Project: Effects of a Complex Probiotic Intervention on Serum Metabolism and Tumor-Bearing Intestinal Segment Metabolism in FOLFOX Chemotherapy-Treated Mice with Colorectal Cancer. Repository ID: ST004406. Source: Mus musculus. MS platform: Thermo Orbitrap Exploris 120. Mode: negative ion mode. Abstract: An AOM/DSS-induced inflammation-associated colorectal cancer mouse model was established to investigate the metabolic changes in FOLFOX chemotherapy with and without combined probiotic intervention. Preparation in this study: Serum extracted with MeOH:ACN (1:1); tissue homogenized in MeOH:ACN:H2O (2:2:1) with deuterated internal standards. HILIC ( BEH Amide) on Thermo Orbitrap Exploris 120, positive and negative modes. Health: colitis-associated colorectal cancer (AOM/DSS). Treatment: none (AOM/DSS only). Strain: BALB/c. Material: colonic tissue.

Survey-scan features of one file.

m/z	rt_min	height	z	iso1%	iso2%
248.972	0.18	8.4e5	-	-	-
489.276	0.21	8.6e5	-	-	-
378.155	0.21	8.6e5	-	-	-
563.280	0.22	9.8e5	-	-	-
366.098	0.22	7.8e5	-	-	-
421.224	0.22	7.7e5	-	-	-
96.959	0.22	6.1e5	-	-	-
333.005	0.22	5.5e5	-	-	-
349.001	0.22	5.5e5	-	-	-
338.040	0.22	4.3e5	-	-	-
375.181	0.22	4.1e5	-	-	-
95.951	0.22	2.2e5	-	-	-
245.989	0.23	6.6e5	-	-	-
229.017	0.23	5.4e5	-	-	-
233.011	0.24	1.2e6	-	-	-
438.176	0.24	5.2e5	-	-	-
601.360	0.25	1.2e6	-	-	-
154.036	0.25	1.2e6	-	-	-
218.945	0.25	1.0e6	-	-	-
217.017	0.25	7.6e5	-	-	-
535.271	0.25	7.3e5	-	-	-
281.142	0.25	6.3e5	-	-	-
395.115	0.25	6.1e5	-	-	-
321.172	0.26	9.0e5	-	-	-
225.061	0.26	8.5e5	-	-	-
279.028	0.29	8.6e5	-	-	-
734.473	0.30	1.2e6	-	-	-
215.001	0.30	6.4e5	-	-	-
230.023	0.30	6.0e5	-	-	-
710.473	0.31	1.2e6	-	-	-
881.515	0.32	1.2e6	-	-	-
265.979	0.32	9.6e5	-	-	-
196.010	0.32	7.7e5	-	-	-
483.258	0.33	1.2e6	-	-	-
459.258	0.33	9.9e5	-	-	-
210.016	0.33	4.5e5	-	-	-
597.426	0.34	8.1e5	-	-	-
315.253	0.35	8.2e5	-	-	-
472.245	0.35	7.9e5	-	-	-
349.203	0.35	6.8e5	-	-	-
162.055	0.35	6.3e5	-	-	-
340.210	0.35	5.6e5	-	-	-
464.278	0.36	1.2e6	-	-	-
442.294	0.36	1.2e6	-	-	-
524.276	0.36	1.0e6	-	-	-
164.986	0.36	9.7e5	-	-	-
621.425	0.36	9.6e5	-	-	-
535.352	0.36	8.8e5	-	-	-
366.224	0.36	8.7e5	-	-	-
498.260	0.36	8.5e5	-	-	-
522.259	0.36	6.6e5	-	-	-
343.264	0.36	6.0e5	-	-	-
117.019	0.36	5.4e5	-	-	-
466.243	0.36	5.0e5	-	-	-
761.476	0.36	4.1e5	-	-	-
483.439	0.37	1.2e6	-	-	-
249.185	0.37	1.2e6	-	-	-
442.243	0.37	1.2e6	-	-	-
317.248	0.37	9.8e5	-	-	-
448.245	0.37	9.0e5	-	-	-
378.238	0.37	6.9e5	-	-	-
171.056	0.37	6.5e5	-	-	-
400.221	0.37	6.2e5	-	-	-
513.477	0.37	5.4e5	-	-	-
88.040	0.37	5.4e5	-	-	-
252.204	0.37	5.2e5	-	-	-
423.219	0.37	4.7e5	-	-	-
176.035	0.37	4.1e5	-	-	-
86.024	0.39	1.2e6	-	-	-
100.004	0.39	1.2e6	-	-	-
421.257	0.39	9.7e5	-	-	-
780.516	0.39	6.4e5	-	-	-
95.952	0.39	6.1e5	-	-	-
665.303	0.39	5.8e5	-	-	-
804.516	0.39	5.4e5	-	-	-
715.489	0.39	3.8e5	-	-	-
406.221	0.40	9.9e5	-	-	-
401.232	0.40	9.9e5	-	-	-
420.177	0.40	9.7e5	-	-	-
353.209	0.40	8.6e5	-	-	-
401.289	0.40	5.9e5	-	-	-
203.045	0.40	5.0e5	-	-	-
316.635	0.40	4.6e5	-	-	-
381.202	0.40	3.4e5	-	-	-
329.101	0.41	1.1e6	-	-	-
392.097	0.41	1.1e6	-	-	-
811.546	0.41	7.8e5	-	-	-
307.226	0.41	5.8e5	-	-	-
309.205	0.41	5.7e5	-	-	-
792.522	0.41	4.9e5	-	-	-
248.972	0.41	3.2e5	-	-	-
118.992	0.41	2.6e5	-	-	-
422.217	0.42	9.5e5	-	-	-
855.499	0.42	9.2e5	-	-	-
398.217	0.42	5.3e5	-	-	-
733.500	0.42	4.3e5	-	-	-
291.195	0.42	3.1e5	-	-	-
223.027	0.42	2.7e5	-	-	-
387.213	0.42	2.4e5	-	-	-
455.263	0.43	1.2e6	-	-	-
